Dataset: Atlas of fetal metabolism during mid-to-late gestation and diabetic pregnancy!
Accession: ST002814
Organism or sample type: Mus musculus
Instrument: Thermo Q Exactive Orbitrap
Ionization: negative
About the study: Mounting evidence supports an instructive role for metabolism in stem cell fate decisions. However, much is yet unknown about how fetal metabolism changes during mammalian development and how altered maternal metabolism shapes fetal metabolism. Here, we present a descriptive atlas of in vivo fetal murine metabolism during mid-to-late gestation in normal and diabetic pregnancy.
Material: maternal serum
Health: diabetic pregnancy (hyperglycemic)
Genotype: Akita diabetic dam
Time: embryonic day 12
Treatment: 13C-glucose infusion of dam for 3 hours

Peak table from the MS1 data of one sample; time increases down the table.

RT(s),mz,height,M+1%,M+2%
361,602.2395,1.7e4,-,-
361,122.0231,1.5e4,-,-
361,114.0512,1.5e4,-,-
361,177.0325,1.5e4,-,-
361,158.0806,1.4e4,-,-
365,391.1528,3.6e5,16,5
365,151.0595,2.2e5,19,15
365,312.1188,2.0e5,16,-
365,305.0101,1.7e5,-,-
365,334.1006,1.4e5,16,-
365,263.0987,1.2e5,-,-
365,966.5665,6.7e4,-,-
365,285.0804,6.1e4,-,-
365,405.1024,5.8e4,-,-
365,966.3438,5.1e4,-,-
365,633.1731,4.5e4,-,-
365,594.2077,4.5e4,-,-
365,128.0085,4.3e4,-,-
365,966.7885,4.2e4,-,-
365,356.0822,4.0e4,-,-
365,212.0219,3.9e4,-,-
365,114.0676,3.7e4,-,-
365,361.1392,3.2e4,-,-
365,156.0764,3.2e4,-,-
365,163.0385,2.8e4,-,-
365,324.0710,2.7e4,-,-
365,244.1178,2.5e4,-,-
365,369.1760,2.4e4,-,-
365,308.0119,2.4e4,-,-
365,155.0003,2.4e4,-,-
365,180.0723,2.3e4,-,-
365,870.0089,2.3e4,-,-
365,209.0654,2.2e4,-,-
365,545.1875,2.0e4,-,-
365,247.0811,2.0e4,-,-
365,461.9748,1.9e4,-,-
368,383.1208,4.3e5,20,-
368,354.0303,2.5e5,15,-
368,215.0911,1.6e5,11,-
368,252.1077,1.4e5,-,-
368,300.0381,1.1e5,-,-
368,137.0349,7.9e4,-,-
368,966.4552,6.8e4,-,-
368,399.0945,6.6e4,-,-
368,966.8997,5.3e4,-,-
368,218.0210,4.7e4,-,-
368,304.0097,4.5e4,-,-
368,217.0815,3.6e4,-,-
368,869.8083,3.1e4,-,-
368,544.2249,3.0e4,-,-
368,542.2455,2.5e4,-,-
368,204.0286,2.4e4,-,-
368,869.6094,2.4e4,84,-
368,401.1545,2.1e4,-,-
368,411.0879,2.1e4,-,-
368,243.0860,2.1e4,-,-
368,421.0760,2.0e4,-,-
368,200.0220,1.8e4,-,-
368,360.1292,1.5e4,-,-
368,124.0387,1.4e4,-,-
371,170.9953,3.4e5,5,4
371,229.0469,3.0e5,9,-
371,341.1702,1.4e5,18,-
371,277.0852,1.3e5,18,-
371,362.0761,6.7e4,-,-
371,159.0759,5.3e4,-,-
371,114.0180,5.2e4,-,-
371,220.0812,4.9e4,-,-
371,363.1517,4.4e4,-,-
371,520.2639,4.3e4,-,-
371,869.7084,3.8e4,-,-
371,967.0114,3.7e4,-,-
371,180.5337,3.5e4,-,-
371,251.0662,3.3e4,-,-
371,180.1290,3.2e4,-,-
371,141.0653,2.2e4,-,-
371,94.9821,1.9e4,-,-
371,246.0972,1.9e4,-,-
371,278.0692,1.6e4,-,-
371,211.0597,1.5e4,-,-
374,339.1907,1.1e5,17,-
374,205.0703,1.1e5,-,-
374,230.1020,1.0e5,-,-
374,346.1602,6.2e4,-,-
374,120.0649,4.6e4,-,-
374,361.1729,4.2e4,-,-
374,316.9794,3.3e4,-,-
374,292.1502,3.2e4,-,-
374,233.0655,2.2e4,-,-
374,283.0673,1.7e4,-,-
374,169.0489,1.5e4,-,-
374,967.3444,1.5e4,-,-
374,141.0904,1.4e4,-,-
377,222.0969,5.3e5,8,-
377,101.0228,4.2e5,-,-
377,220.1177,2.4e5,10,-
377,139.0416,1.8e5,-,-
377,193.0703,1.5e5,-,-
377,182.9559,8.9e4,-,-
377,290.0869,4.1e4,-,-
377,185.0262,3.5e4,-,-
377,184.9517,3.0e4,-,-
377,338.0023,2.7e4,-,-
377,184.9528,2.7e4,-,-
377,376.1471,2.5e4,-,-
377,310.1284,2.0e4,-,-
377,160.0961,2.0e4,-,-
377,276.0534,1.7e4,-,-
377,83.0123,1.7e4,-,-
377,203.1024,1.5e4,-,-
380,136.0316,4.0e5,-,-
380,172.9564,2.8e5,-,-
380,164.0371,1.7e5,-,-
380,189.0866,1.6e5,-,-
380,158.1170,1.6e5,-,-
380,138.0383,1.5e5,-,-
380,99.0435,1.4e5,-,-
380,347.0568,9.3e4,-,-
380,141.0152,5.3e4,-,-
380,201.1231,4.0e4,-,-
380,327.1582,3.6e4,-,-
380,966.2325,3.4e4,-,-
380,304.1002,3.4e4,-,-
380,95.0036,2.7e4,-,-
380,211.0685,2.4e4,-,-
380,159.0393,2.2e4,-,-
380,139.0361,2.1e4,-,-
380,137.9850,1.9e4,-,-
380,160.9478,1.9e4,-,-
380,132.0649,1.6e4,-,-
380,185.1532,1.6e4,-,-
380,290.0673,1.5e4,-,-
384,146.0442,2.5e5,-,-
384,287.0509,2.1e5,19,-
384,195.0735,1.2e5,-,-
384,116.0337,1.1e5,-,-
384,182.9878,1.1e5,-,-
384,245.1130,9.5e4,-,-
384,966.6775,6.5e4,-,-
384,334.9899,5.0e4,-,-
384,193.0340,5.0e4,-,-
384,175.0596,4.6e4,-,-
384,341.1199,4.0e4,-,-
384,185.0052,3.7e4,-,-
384,308.9939,3.6e4,-,-
384,188.9379,3.2e4,-,-
384,173.9561,3.0e4,-,-
384,384.1792,2.8e4,-,-
384,869.9090,2.5e4,-,-
384,140.9765,2.3e4,-,-
384,235.0662,2.3e4,-,-
384,311.0026,2.2e4,-,-
384,257.0744,2.2e4,-,-
384,184.9681,2.0e4,-,-
384,257.9235,1.9e4,-,-
384,135.0336,1.7e4,-,-
387,189.0014,1.0e5,-,-
387,309.0057,3.0e4,-,-
387,251.0025,2.4e4,-,-
387,262.1219,1.8e4,-,-
387,94.9759,1.7e4,-,-
387,227.1023,1.5e4,-,-
390,303.0569,1.4e5,22,-
390,173.0806,7.0e4,-,-
390,331.0516,3.4e4,-,-
390,340.9847,3.1e4,-,-
390,300.0073,2.7e4,-,-
390,256.0581,2.4e4,-,-
390,359.0967,2.1e4,-,-
390,94.9551,1.8e4,-,-
394,142.9155,3.4e5,-,-
394,140.9176,3.3e5,-,-
394,316.0022,1.4e5,-,-
394,318.0001,1.3e5,-,-
394,359.0465,9.1e4,-,-
394,272.9428,7.8e4,-,-
394,270.9449,7.5e4,-,-
394,248.0586,6.2e4,-,-
394,378.1071,4.7e4,-,-
394,333.0673,4.2e4,-,-
394,246.9596,3.9e4,-,-
394,184.8948,2.3e4,-,-
397,197.0206,2.2e5,-,-
397,224.9782,1.7e5,-,-
397,166.9960,1.2e5,-,-
397,228.0863,1.1e5,13,-
397,230.9683,8.6e4,-,-
397,330.8598,8.4e4,-,-
397,332.8577,7.7e4,-,-
397,214.7816,7.4e4,-,-
397,255.8804,7.1e4,-,-
397,253.8825,6.9e4,-,-
397,216.7794,6.4e4,-,-
397,268.9280,6.1e4,-,-
397,270.9259,5.8e4,-,-
397,377.0567,4.2e4,-,-
397,256.8776,4.0e4,-,-
397,444.9584,2.3e4,-,-
400,191.0546,2.9e5,-,-
400,163.0232,2.2e5,-,-
400,205.0362,2.1e5,-,-
400,272.0532,2.1e5,-,-
400,167.0770,1.3e5,-,-
400,305.0435,1.1e5,-,-
400,166.9636,8.4e4,-,-
400,210.9999,8.0e4,-,-
400,124.0134,6.6e4,-,-
400,253.0180,6.6e4,-,-
400,185.0205,6.4e4,-,-
400,274.0502,6.3e4,-,-
400,103.0021,5.5e4,-,-
400,178.0704,5.4e4,-,-
400,166.9605,4.9e4,-,-
400,135.0701,3.8e4,-,-
400,135.0229,3.6e4,-,-
403,411.0808,3.9e5,12,-
403,330.9173,3.6e5,-,-
403,286.9107,3.1e5,-,-
403,168.0169,3.1e5,-,-
403,202.9962,2.8e5,-,-
403,239.1136,2.7e5,-,-
403,312.9069,2.6e5,21,39
403,171.0647,1.8e5,-,-
403,332.9143,1.7e5,-,-
403,173.0075,1.7e5,-,-
403,130.9556,1.3e5,-,-
403,306.0114,1.3e5,-,-
403,137.0349,1.2e5,-,-
403,288.9078,1.2e5,-,-
403,267.0167,1.2e5,-,-
403,239.0024,1.1e5,-,-
403,204.9935,8.9e4,-,-
403,650.1355,8.4e4,-,-
403,211.9300,8.3e4,-,-
403,174.0391,8.0e4,-,-
403,282.1180,7.9e4,-,-
403,232.9231,7.7e4,-,-
403,247.0596,7.6e4,-,-
403,329.9210,7.3e4,-,-
403,349.9611,6.9e4,-,-
403,293.0534,6.8e4,-,-
403,120.0108,6.7e4,-,-
403,80.9636,6.4e4,-,-
403,374.8667,6.4e4,-,-
403,376.8643,5.7e4,-,-
403,203.0912,5.5e4,-,-
403,132.9526,5.1e4,-,-
403,361.9727,4.8e4,-,-
403,433.0624,4.0e4,-,-
403,359.1555,3.8e4,-,-
403,347.9634,3.8e4,-,-
406,181.0702,5.3e5,14,-
406,283.0286,4.7e5,14,-
406,138.8737,4.4e5,-,-
406,136.8758,4.1e5,-,-
406,245.0421,4.1e5,22,33
406,225.0641,3.2e5,-,-
406,170.8317,3.1e5,-,-
406,247.0923,2.8e5,-,-
406,285.0441,2.7e5,-,-
406,220.0567,2.7e5,-,-
406,96.9782,2.6e5,-,-
406,182.8235,2.3e5,-,-
406,209.9326,2.2e5,-,-
406,292.0034,1.8e5,-,-
406,172.8285,1.7e5,-,-
406,290.0054,1.6e5,-,-
406,189.0866,1.6e5,-,-
406,150.8849,1.6e5,-,-
406,140.8708,1.6e5,-,-
406,364.9515,1.4e5,-,-
406,269.0145,1.4e5,-,-
406,180.8255,1.3e5,-,-
406,273.1000,1.2e5,-,-
406,282.0322,1.2e5,-,-
406,96.9569,1.2e5,-,-
406,184.8215,1.1e5,-,-
406,222.0639,1.0e5,-,-
406,187.0903,9.8e4,-,-
406,228.9923,9.6e4,-,-
406,98.9759,9.5e4,-,-
406,236.0763,9.3e4,-,-
406,361.0053,9.2e4,-,-
406,196.8323,8.6e4,-,-
406,198.9529,8.6e4,-,-
406,267.9912,8.5e4,-,-
406,313.0551,7.7e4,-,-
406,214.0475,7.4e4,-,-
406,201.0751,6.1e4,-,-
406,203.0546,6.0e4,-,-
406,194.8347,4.9e4,-,-
406,275.0968,4.4e4,-,-
406,364.0423,4.2e4,-,-
406,80.9232,4.2e4,-,-
406,363.9698,4.0e4,-,-
409,250.0919,4.0e5,-,-
409,319.0047,3.9e5,28,40
409,114.0292,3.5e5,-,-
409,226.9949,3.2e5,-,-
409,366.0483,2.7e5,-,-
409,368.0461,2.6e5,-,-
409,256.1122,2.3e5,-,-
409,316.0789,2.2e5,-,-
409,285.1192,2.2e5,-,-
409,348.0855,2.2e5,-,-
409,168.8346,2.0e5,-,-
409,218.9395,1.8e5,-,-
409,96.9714,1.7e5,-,-
409,213.0755,1.4e5,-,-
409,162.0666,1.4e5,-,-
409,364.0326,1.3e5,-,-
409,97.0027,1.3e5,-,-
409,332.0157,1.3e5,-,-
409,220.9361,1.3e5,-,-
409,176.0080,1.2e5,-,-
409,330.0179,1.1e5,-,-
409,322.0992,1.0e5,-,-
409,156.9828,1.0e5,-,-
409,318.0081,9.8e4,-,-
409,98.9391,9.1e4,-,-
409,290.9896,8.2e4,-,-
409,318.0763,8.2e4,-,-
409,110.9740,8.0e4,-,-
409,338.0357,7.9e4,-,-
409,289.0488,7.2e4,-,-
409,288.9913,7.2e4,-,-
409,322.0147,6.4e4,-,-
409,96.9816,6.4e4,-,-
409,249.0561,6.0e4,-,-
409,226.0113,5.9e4,-,-
413,308.0974,5.2e5,16,-
413,96.9578,3.5e5,-,-
413,160.0598,3.1e5,-,-
413,96.9937,2.8e5,-,-
413,96.9795,2.2e5,-,-
413,286.0688,2.0e5,-,-
413,253.1022,1.9e5,-,-
413,251.0952,1.8e5,-,-
413,96.9434,1.6e5,-,-
413,325.0249,1.6e5,-,-
413,252.0987,1.4e5,-,-
413,157.0137,1.3e5,-,-
413,98.9543,1.3e5,-,-
413,215.0758,1.1e5,-,-
413,157.0283,9.3e4,-,-
413,292.0890,9.0e4,-,-
413,369.1194,8.9e4,-,-
413,96.9724,8.2e4,-,-
413,258.9363,7.7e4,-,-
413,260.9338,7.2e4,-,-
413,216.0860,6.6e4,-,-
416,265.9958,4.8e5,-,-
416,263.9977,4.7e5,-,-
416,215.0564,2.8e5,-,-
416,133.0504,2.8e5,-,-
416,209.0287,2.5e5,-,-
416,216.1207,2.1e5,-,-
416,338.0608,1.6e5,-,-
416,158.0321,1.5e5,-,-
416,306.0987,1.5e5,-,-
416,72.9415,1.2e5,-,-
416,118.0356,1.2e5,-,-
416,233.0768,1.2e5,-,-
416,147.0395,1.0e5,-,-
416,102.0180,8.9e4,-,-
416,154.0260,8.5e4,-,-
416,140.0085,8.0e4,-,-
416,181.0273,7.3e4,-,-
416,258.0566,7.0e4,-,-
416,216.0132,6.4e4,-,-
416,154.9265,6.3e4,-,-
416,373.0748,6.1e4,-,-
416,190.0497,5.9e4,-,-
416,308.9292,5.4e4,-,-
419,248.0529,5.4e5,-,-
419,221.1365,5.1e5,-,-
419,221.0603,4.0e5,-,-
419,195.0808,3.1e5,-,-
419,195.1207,3.0e5,-,-
419,145.0126,2.9e5,-,-
419,96.9928,2.7e5,-,-
419,96.9424,2.4e5,-,-
419,215.0144,2.1e5,-,-
419,215.0483,2.1e5,-,-
419,196.0630,2.0e5,-,-
419,152.8820,1.9e5,-,-
419,351.0558,1.8e5,-,-
419,223.1356,1.8e5,-,-
419,218.1266,1.8e5,-,-
419,96.9707,1.5e5,-,-
419,257.0533,1.5e5,-,-
419,110.8973,1.3e5,-,-
419,157.0864,1.1e5,-,-
419,289.0611,9.5e4,-,-
419,196.1245,8.3e4,-,-
419,247.0488,8.2e4,-,-
419,277.0497,7.5e4,-,-
419,353.0527,6.1e4,-,-
419,219.1206,5.5e4,-,-
419,259.0282,5.1e4,-,-
